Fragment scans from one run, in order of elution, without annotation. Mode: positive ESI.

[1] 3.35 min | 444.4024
Ion m/z: 59.0624,324.2289,323.2239,384.2565,427.3787,311.2945
rel. int.: 999,204,77,60,50,44

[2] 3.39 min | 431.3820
Ion m/z: 414.3722,153.0563,244.2451,244.1845,371.2154,369.0756,301.1368,271.2365,181.1526,322.2836,312.2905,312.3055,161.0246,59.0632
rel. int.: 999,850,614,460,378,377,341,323,264,176,174,174,125,75

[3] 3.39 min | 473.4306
Ion m/z: 413.2691,59.0614,473.4305,88.1136,386.2633,414.2764,301.1391,456.3896,415.2719,412.9369,413.3074
rel. int.: 999,569,450,224,193,158,135,105,67,66,58

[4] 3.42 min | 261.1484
Ion m/z: 98.9744,201.0592,160.0338,141.0025,201.0312,99.9758,140.0032,159.9974,159.0280,159.0382,135.1167,201.0412
rel. int.: 999,410,264,248,197,197,192,117,117,117,108,66

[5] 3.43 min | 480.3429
Ion m/z: 480.3437,88.1124,308.3289,462.3282,339.2859,326.3391,89.1159,167.9904,406.2975,462.2303,59.0623,439.3107,463.3980,462.2775
rel. int.: 999,190,143,117,101,82,74,69,63,38,30,25,20,20

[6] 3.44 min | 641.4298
Ion m/z: 219.1740,641.4283,363.2480,301.1383
rel. int.: 999,875,122,89

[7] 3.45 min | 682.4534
Ion m/z: 637.3381,665.3392,581.2744,353.1916,59.0629,531.2740,397.2044,545.2458,119.0832,665.3829,637.3840
rel. int.: 999,189,130,107,99,82,61,58,43,43,42

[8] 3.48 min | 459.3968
Ion m/z: 459.3925,59.0628,301.1362,399.2926,442.3231,401.3427,399.3173,339.2896,423.0216,399.1126
rel. int.: 999,364,217,69,52,33,30,27,17,17

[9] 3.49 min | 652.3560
Ion m/z: 88.1121,635.3857,261.1095,262.1132,635.2824,592.1902,590.3575,401.3405,592.3740,337.1912
rel. int.: 999,255,241,103,80,78,78,64,58,44

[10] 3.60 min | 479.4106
Ion m/z: 88.1125,89.1156
rel. int.: 999,237

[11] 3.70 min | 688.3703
Ion m/z: 688.3687,671.3388,551.2821,431.2270,392.2873,549.2654,391.2868,393.2887,149.0228,285.1682,105.0704,413.2160,511.2584,503.3071
rel. int.: 999,575,397,228,107,98,95,84,62,57,54,46,38,38

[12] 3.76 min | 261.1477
Ion m/z: 98.9761,160.0405,159.0305,159.9960,140.0045,99.9779,141.0063,158.9979,59.0645,216.9757,201.0578,200.0690,100.0400,159.9743
rel. int.: 999,583,395,393,379,188,186,158,144,138,133,133,94,79

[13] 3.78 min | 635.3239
Ion m/z: 635.3220,579.2607,523.1960,467.1370,219.1765,361.0987,271.2050,411.0580,353.2077,223.0480,163.1090,279.1175,241.1941,579.3101
rel. int.: 999,183,157,74,40,24,20,17,15,12,12,11,11,8

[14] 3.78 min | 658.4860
Ion m/z: 658.4899,177.0898,459.2601,133.0668,556.0994,128.9528
rel. int.: 999,189,57,19,13,11

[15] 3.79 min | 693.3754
Ion m/z: 693.3835,415.2710,414.2702,578.5182,413.2633,302.1453,301.1400,59.0621,303.1449,676.5125,633.2943,633.3215
rel. int.: 999,159,156,124,72,68,45,35,24,13,11,7

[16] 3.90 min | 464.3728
Ion m/z: 464.3786,74.0976,423.3179,447.1143,343.0097,125.0006,184.0731,292.3048,341.0182,417.3308,411.3636
rel. int.: 999,261,31,29,25,23,18,17,13,12,12

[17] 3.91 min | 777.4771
Ion m/z: 777.4879,219.1726,648.3249,704.3875,524.2729,179.1039,686.3809,662.6226,163.1110,742.4606,742.4311,592.5429,704.4227,592.2908
rel. int.: 999,285,221,173,137,74,61,57,44,43,36,36,34,29

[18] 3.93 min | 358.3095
Ion m/z: 358.3105,341.0945,256.9654,313.1416,341.3224
rel. int.: 999,893,184,55,49

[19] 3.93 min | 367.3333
Ion m/z: 88.1133,89.1159,322.3102
rel. int.: 999,313,87

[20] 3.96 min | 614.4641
Ion m/z: 614.4635,177.0909,415.2489,553.2539,467.3714,597.3566,597.4239,597.4605,413.2624,335.1298,555.3574,554.2755,281.0529,561.4407
rel. int.: 999,224,53,45,39,31,31,31,22,21,21,21,18,17

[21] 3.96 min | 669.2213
Ion m/z: 669.2183,59.0626,219.1780,413.2724,279.0894,652.4184,607.2580,279.1490,632.8104,616.1665,596.3481
rel. int.: 999,131,86,57,54,33,19,13,6,6,6

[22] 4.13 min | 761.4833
Ion m/z: 761.4835,219.1740,744.4578,179.1060,688.3933
rel. int.: 999,678,99,33,32

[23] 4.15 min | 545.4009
Ion m/z: 415.3378,545.4037,527.3839,338.3086,149.0750
rel. int.: 999,780,458,239,49

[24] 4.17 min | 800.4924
Ion m/z: 800.5039,392.2868,391.2823,393.2912,149.0212,685.6152,150.0235,280.1630,59.0616,279.1584,168.0364,782.6276,167.0314,281.1667
rel. int.: 999,267,188,136,66,47,29,25,22,16,16,14,14,13

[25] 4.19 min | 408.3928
Ion m/z: 149.0230,391.2847,167.0331,279.1592
rel. int.: 999,658,159,117

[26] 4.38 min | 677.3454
Ion m/z: 677.3392,617.1757,59.0622,615.0442,419.2531,617.2083,398.3007,618.3722,184.0753,571.2502,562.5298,399.2816,413.2725,101.1051
rel. int.: 999,84,76,56,46,37,30,28,28,27,27,17,16,15

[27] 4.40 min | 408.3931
Ion m/z: 149.0224,391.2827,167.0327,279.1579,408.3942
rel. int.: 999,713,147,108,59

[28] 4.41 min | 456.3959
Ion m/z: 456.3947,415.2746,439.3724,414.2598,421.3877,382.3089,389.3513,439.4163,421.3565,295.1929,239.0017,403.3804,407.3451,323.2970
rel. int.: 999,174,113,39,31,29,23,22,21,17,17,16,15,11

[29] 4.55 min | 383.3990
Ion m/z: 301.1406,383.3985,338.3422,365.3204
rel. int.: 999,758,62,41

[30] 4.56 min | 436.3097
Ion m/z: 391.2816,149.0223,376.2892,419.1640,279.1575,167.0329,419.3124,261.1478,374.2687,377.1246,113.1317
rel. int.: 999,654,502,303,139,131,73,55,53,46,42

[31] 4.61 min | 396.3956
Ion m/z: 396.3934,59.0623,338.3412
rel. int.: 999,900,138

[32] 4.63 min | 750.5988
Ion m/z: 413.2662,644.2927,129.0998,643.2915,184.0712,360.3112,130.1033,130.1593
rel. int.: 999,136,134,109,88,54,52,43

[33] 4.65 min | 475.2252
Ion m/z: 419.1620,475.2249,418.1626,417.1568,147.0204,363.0995,335.1809,362.0977,361.0968
rel. int.: 999,868,304,121,62,53,51,49,43

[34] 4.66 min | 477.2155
Ion m/z: 417.1584,335.1776,361.0963,279.1136,271.2047,223.0510,305.0341,477.2185,215.1419
rel. int.: 999,490,341,223,144,138,106,83,80

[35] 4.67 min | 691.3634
Ion m/z: 691.3608,413.2645,301.1413,71.0616,576.5065
rel. int.: 999,804,260,109,76

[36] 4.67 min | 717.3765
Ion m/z: 717.3820,97.0767,184.0726,602.5262,700.5193,643.2786
rel. int.: 999,240,83,53,18,13

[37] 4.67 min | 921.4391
Ion m/z: 643.2941,921.4459,301.1411
rel. int.: 999,697,173

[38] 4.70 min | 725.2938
Ion m/z: 643.2886,725.2895,684.2324,624.3159
rel. int.: 999,494,135,71

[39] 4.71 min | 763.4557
Ion m/z: 763.4475,143.1542,703.3007,143.1178,184.0708,643.2776,621.3020,722.2731,721.3055,703.3440
rel. int.: 999,988,304,150,87,78,64,63,51,40

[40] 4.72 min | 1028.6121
Ion m/z: 621.3087,638.3347,1028.6118,565.2474
rel. int.: 999,461,162,70

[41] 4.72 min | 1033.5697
Ion m/z: 1033.5664,643.2905,413.2641
rel. int.: 999,691,388

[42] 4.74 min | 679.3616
Ion m/z: 679.3615,59.0633,621.3090,509.1842,677.1953,565.2472
rel. int.: 999,242,127,30,29,23

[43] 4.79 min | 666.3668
Ion m/z: 621.3091,666.3664,509.1847,565.2460
rel. int.: 999,888,120,105

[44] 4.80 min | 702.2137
Ion m/z: 702.2130,644.2939,643.2899,371.1001,355.0696,445.1185,429.0885,341.0180,667.1777,281.0506,223.0627,297.0817,266.9976
rel. int.: 999,937,435,379,350,273,270,162,110,102,85,70,52

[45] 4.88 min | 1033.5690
Ion m/z: 1033.5688,643.2898,413.2660
rel. int.: 999,564,381

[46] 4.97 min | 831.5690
Ion m/z: 413.2663,441.2971,796.5255,814.5048,219.1746
rel. int.: 999,946,53,48,45

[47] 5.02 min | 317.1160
Ion m/z: 317.1131,256.9672,282.2526,197.0511,261.1124,300.2579,98.9728,275.1531,146.0784,102.0931,59.0598,258.0856
rel. int.: 999,171,63,52,27,22,21,21,20,17,16,13

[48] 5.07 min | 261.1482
Ion m/z: 98.9755,99.9784,226.1508,220.0594,160.0354,139.9958,141.0009,201.0574,158.9975,159.0282,200.0680,157.0494,145.0990,244.1119
rel. int.: 999,625,408,373,343,252,230,220,195,146,110,97,93,60

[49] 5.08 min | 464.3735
Ion m/z: 464.3781,74.0978,447.1248,423.3166,149.0210,431.0836,341.0186,447.3555,88.1112,275.1863,429.0809,275.1595,223.0573
rel. int.: 999,378,70,57,55,53,34,31,26,24,23,18,16

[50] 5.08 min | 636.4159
Ion m/z: 619.2939,636.4129,563.2307,184.0734,563.2556,507.1809,257.1863,303.1484,281.1295
rel. int.: 999,160,129,87,73,61,58,49,42

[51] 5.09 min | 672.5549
Ion m/z: 672.5515,655.4507,521.3701,432.3125,503.3643,520.3782,387.3056,119.0867,414.3036,240.2333,307.2526,386.3004,120.0886,519.3610
rel. int.: 999,378,155,143,101,59,54,46,34,33,31,31,22,21

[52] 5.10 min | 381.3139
Ion m/z: 381.3095,245.2260,102.1284,133.0998,103.1305,173.0970,363.3017,363.3232,363.3650
rel. int.: 999,626,344,76,72,57,27,27,27

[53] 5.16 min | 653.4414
Ion m/z: 583.1042,653.4438,119.0844,580.2596,413.2710,481.0822,636.3322,166.9523
rel. int.: 999,547,135,113,71,66,56,45

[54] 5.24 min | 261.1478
Ion m/z: 98.9746,201.0614,160.0064,140.0011,160.0341,99.9770,159.0331,141.0055,201.0214,166.0932
rel. int.: 999,529,472,350,330,317,282,266,106,48

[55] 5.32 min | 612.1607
Ion m/z: 281.0518,355.0682,612.1592,297.0812,223.0632,299.0620,595.1213,207.0351,487.0563,373.0846,595.3270,595.1381,595.3528,371.0944
rel. int.: 999,885,786,606,224,144,139,107,105,102,86,64,64,51

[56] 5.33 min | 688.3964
Ion m/z: 688.4024,630.4506,586.1794,571.3738,393.2935,392.2845,585.1760,219.1751,149.0201,391.2863,671.5020,586.2150,503.2890,279.1513
rel. int.: 999,931,370,225,209,196,98,92,84,84,62,60,42,40

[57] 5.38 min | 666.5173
Ion m/z: 621.3445,608.4634,666.5172
rel. int.: 999,748,182

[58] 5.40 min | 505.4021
Ion m/z: 505.3990,59.0626,392.2830,150.0304,115.0818
rel. int.: 999,256,21,13,12

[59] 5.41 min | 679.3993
Ion m/z: 184.0726,185.0751,59.0622,621.3453
rel. int.: 999,207,57,44

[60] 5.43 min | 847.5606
Ion m/z: 847.5598,662.6136,830.5236,770.5130,789.6141,552.3486,219.1729,830.5538,770.4874,606.2802,630.3217,774.4911,612.3739,661.6129
rel. int.: 999,148,117,112,80,73,55,54,47,40,37,27,25,22

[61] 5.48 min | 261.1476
Ion m/z: 98.9751,159.0284,158.9954,99.9797,139.9985,201.0571,220.0580,244.1248,159.9981
rel. int.: 999,424,330,312,281,212,111,58,47

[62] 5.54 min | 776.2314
Ion m/z: 776.2340,371.1009,355.0721,429.0927,445.1162,741.1791,281.0473,717.4598,297.0818,503.0987,445.1386,341.0117,184.0742,593.4600
rel. int.: 999,276,245,125,118,115,109,75,57,55,52,51,48,47

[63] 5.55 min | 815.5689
Ion m/z: 815.5684,219.1733,184.0733,797.6367,626.5262,233.1915,806.4965,617.5770,798.5187,635.5756,757.5537,756.5152,634.5784,630.5351
rel. int.: 999,161,119,80,67,51,48,44,42,42,35,33,28,27

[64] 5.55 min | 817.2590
Ion m/z: 817.2496,219.1730,179.1076,184.0757,800.4933,637.5664,470.2407,576.2657,800.5439,59.0643,744.4597,799.6703,759.5557,526.3195
rel. int.: 999,444,218,208,165,153,148,127,96,96,93,85,83,78

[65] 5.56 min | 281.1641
Ion m/z: 151.0272,150.0260,149.0220,281.1631,207.0914,206.0869,121.0286,205.0802
rel. int.: 999,942,644,235,223,84,48,42

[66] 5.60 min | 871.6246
Ion m/z: 871.6130,611.5374,88.1123,88.0756
rel. int.: 999,401,65,16

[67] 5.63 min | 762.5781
Ion m/z: 762.5820,704.5226,621.4855,184.0727,577.5106,335.2603
rel. int.: 999,517,422,160,59,21

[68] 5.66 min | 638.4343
Ion m/z: 621.3101,638.4336,509.1858,565.2484,88.1127,453.1261,335.1788
rel. int.: 999,547,184,137,107,42,40

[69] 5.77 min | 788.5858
Ion m/z: 730.5385,603.5297,184.0724
rel. int.: 999,355,201

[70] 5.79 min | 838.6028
Ion m/z: 780.5546,653.5454,697.5088,184.0723,652.5394,651.5363,758.6201
rel. int.: 999,892,318,93,83,46,42

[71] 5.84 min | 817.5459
Ion m/z: 817.5493,184.0725,219.1738,799.6462,688.3946,759.5647,470.2274,628.5342,526.2885,800.5241,772.5196,632.3334,582.3478,637.5935
rel. int.: 999,267,262,220,149,110,98,96,90,68,67,64,63,58

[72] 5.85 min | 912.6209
Ion m/z: 727.5645,854.5682,184.0731
rel. int.: 999,740,54

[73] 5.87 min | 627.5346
Ion m/z: 627.5339,341.3047,497.4145,609.4659,203.1789,420.3823,395.3152,625.5352,269.2256
rel. int.: 999,178,101,46,15,13,12,11,9

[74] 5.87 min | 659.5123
Ion m/z: 659.5130,471.3993,583.4513,601.4506,59.0623,496.4441,510.4588,601.4760,394.3569,399.2651,509.4605,496.4285,471.4278,414.2775
rel. int.: 999,151,78,55,51,50,35,32,27,14,12,11,11,7

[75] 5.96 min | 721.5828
Ion m/z: 721.5763,184.0732,386.2777,385.2751,336.2310,580.4843,185.0753,337.2342,186.0754,606.5500
rel. int.: 999,202,62,41,26,25,19,13,13,12

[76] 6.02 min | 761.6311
Ion m/z: 703.5739,184.0725,576.5051,620.5291,185.0756
rel. int.: 999,662,248,231,73

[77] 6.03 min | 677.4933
Ion m/z: 677.4952,536.4854,184.0734,536.4600,579.5470,535.4681,579.5170,617.1761,374.2816,551.5019,617.2028,642.4823,636.4007,392.2853
rel. int.: 999,131,108,87,57,46,42,39,29,28,27,20,20,20

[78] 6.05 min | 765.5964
Ion m/z: 624.5068,623.5031,707.5413,337.2741,338.2773
rel. int.: 999,123,115,74,67

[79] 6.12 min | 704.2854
Ion m/z: 184.0722,185.0759
rel. int.: 999,118

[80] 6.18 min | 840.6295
Ion m/z: 782.5709,655.5617,699.5254,760.6315,184.0728,563.5383,581.5497,654.5508
rel. int.: 999,563,98,87,86,72,72,41

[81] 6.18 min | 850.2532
Ion m/z: 850.2512,355.0698,371.1018,445.1190,815.2136,429.0901,732.5587,341.0181,281.0504,665.5539,503.1003,297.0807,223.0650,763.4526
rel. int.: 999,266,214,123,119,101,90,62,57,57,40,28,26,23

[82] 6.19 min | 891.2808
Ion m/z: 614.5568,706.5808,874.5874,613.5566,891.2761,705.5834,873.5886,833.5773
rel. int.: 999,675,478,424,310,247,101,66

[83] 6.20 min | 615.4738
Ion m/z: 485.4134,597.4623,615.4728,408.3830,149.0775
rel. int.: 999,383,311,164,61

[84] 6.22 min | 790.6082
Ion m/z: 732.5532,605.5429,184.0730,649.5167,604.5365
rel. int.: 999,343,127,122,56

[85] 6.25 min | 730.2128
Ion m/z: 184.0725,185.0752
rel. int.: 999,76

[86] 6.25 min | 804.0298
Ion m/z: 618.5574,184.0726,623.6187,604.5361,617.5419,782.5786,745.4744,621.4692,619.5609,783.5974,783.5591,689.6324,782.5485,605.6162
rel. int.: 999,538,305,267,229,191,186,182,182,156,147,130,125,122

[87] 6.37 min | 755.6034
Ion m/z: 755.5946,184.0726,696.4614,572.4708,571.4600,146.9781,550.5015,753.1249,695.4671,185.0730,614.5311,629.5558,737.5929
rel. int.: 999,255,159,98,30,22,21,19,14,12,11,11,11

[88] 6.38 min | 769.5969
Ion m/z: 580.5363,579.5333,752.5470,628.5385,758.5746
rel. int.: 999,121,82,80,59

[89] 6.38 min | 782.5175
Ion m/z: 184.0728,780.0747,125.0000,496.3394,184.9623
rel. int.: 999,212,82,79,61

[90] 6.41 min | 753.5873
Ion m/z: 753.5793,627.5363,735.5903,573.5482,694.5289,612.5079,555.5272,570.5329,341.3038,262.2563,184.0740,734.5877,580.5274,265.2702
rel. int.: 999,344,276,118,108,49,40,36,36,33,21,18,17,15

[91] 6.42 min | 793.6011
Ion m/z: 608.5593,606.5529,607.5552,652.5272,605.5498,650.5195,651.5264
rel. int.: 999,383,305,242,48,46,41

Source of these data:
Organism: Mus musculus
Sample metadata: material: sciatic nerve; time: 16 weeks of age; strain: C57BL/6; treatment: control diet
Data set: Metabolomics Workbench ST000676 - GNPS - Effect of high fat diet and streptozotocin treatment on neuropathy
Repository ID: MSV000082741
